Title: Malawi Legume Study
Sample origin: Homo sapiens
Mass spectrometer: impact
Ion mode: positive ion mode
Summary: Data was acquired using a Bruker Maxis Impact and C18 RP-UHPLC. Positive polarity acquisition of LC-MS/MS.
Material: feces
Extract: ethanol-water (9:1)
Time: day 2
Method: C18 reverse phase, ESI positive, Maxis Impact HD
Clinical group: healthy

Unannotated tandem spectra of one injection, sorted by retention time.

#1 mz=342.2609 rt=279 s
85.026 12
95.014 7
107.049 7
157.046 11
167.111 8
180.100 7
198.094 8
204.174 8
215.031 8
218.033 12
232.894 8
240.232 100
241.235 12
269.155 8
270.147 8
270.978 9
304.904 9
319.125 7
333.652 10
334.140 9
340.243 7
342.262 48

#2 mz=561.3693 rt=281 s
121.096 65
122.953 75
132.010 71
169.131 58
175.156 62
179.985 65
190.023 58
217.191 65
239.071 69
254.027 62
257.223 69
304.353 62
366.155 100
373.060 60
383.333 81
385.356 75
477.227 67
498.736 83
500.759 73
539.213 69
551.653 90
559.779 67

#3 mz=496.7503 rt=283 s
129.052 6
136.074 7
142.938 27
147.114 10
175.155 11
184.070 7
215.008 9
219.150 6
231.017 13
246.207 6
249.033 10
257.210 6
263.018 7
265.056 6
305.019 10
364.894 6
451.068 8
476.229 9
476.846 7
485.246 100
485.747 44
486.257 7

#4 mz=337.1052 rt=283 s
88.041 2
140.042 3
164.843 3
188.038 2
210.035 4
214.922 3
240.049 2
242.067 2
258.142 3
264.074 3
266.854 3
269.077 2
287.116 2
298.130 3
313.208 3
316.130 5
319.260 2
326.808 2
327.103 2
335.091 2
335.169 4
337.105 100

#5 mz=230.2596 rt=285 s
83.088 81
141.994 88
187.039 100
189.068 69
211.080 88
213.071 85
218.992 88

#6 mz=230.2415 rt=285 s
82.077 46
180.100 42
188.069 36
208.981 41
212.236 100
216.002 59
225.023 36
228.740 32

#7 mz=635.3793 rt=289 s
147.042 3
183.093 4
199.022 3
199.998 3
217.032 3
244.023 4
272.919 3
366.173 3
383.333 8
399.109 5
417.171 3
434.238 4
459.283 4
459.341 38
460.360 12
461.352 4
461.702 3
509.067 5
511.235 3
590.927 3
632.905 5
635.383 100

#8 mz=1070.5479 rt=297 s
109.100 16
127.038 21
129.055 19
135.116 11
145.049 43
201.162 15
203.181 12
215.181 11
217.192 12
405.348 29
423.364 100
424.366 36
549.388 11
567.407 59
568.406 13
599.396 14
743.439 15
744.447 13
761.441 14
923.504 18
924.518 12
1070.561 17

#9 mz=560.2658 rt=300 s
95.089 9
140.069 17
185.014 10
205.028 10
219.020 12
221.031 14
249.029 20
267.038 23
283.247 11
305.016 17
365.041 16
395.088 10
405.075 14
451.077 32
483.337 11
539.760 13
541.751 10
548.259 100
548.692 10
548.760 60
549.262 12
557.284 13

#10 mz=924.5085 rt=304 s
127.034 28
141.018 23
145.052 52
145.101 11
159.026 11
189.163 12
203.178 16
217.191 12
229.196 22
423.364 100
424.361 26
441.379 11
549.404 14
567.412 73
568.408 29
581.399 15
599.400 21
725.457 14
761.468 14
777.046 14
922.016 11
924.510 25

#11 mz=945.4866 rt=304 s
86.095 10
136.920 9
138.919 9
147.064 18
245.060 9
300.044 10
300.143 10
319.147 14
343.061 17
361.073 36
362.078 10
423.371 11
437.811 11
530.634 10
641.362 9
652.659 10
731.026 11
830.914 11
926.106 10
939.461 12
943.984 10
945.490 100

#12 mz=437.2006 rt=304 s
105.071 5
109.102 6
119.085 6
145.028 4
181.006 5
209.094 4
214.980 6
219.069 5
232.908 4
262.841 6
263.968 4
290.047 5
305.157 6
333.938 5
348.656 11
358.967 6
381.125 5
395.974 8
399.053 6
410.040 6
435.217 5
437.194 100
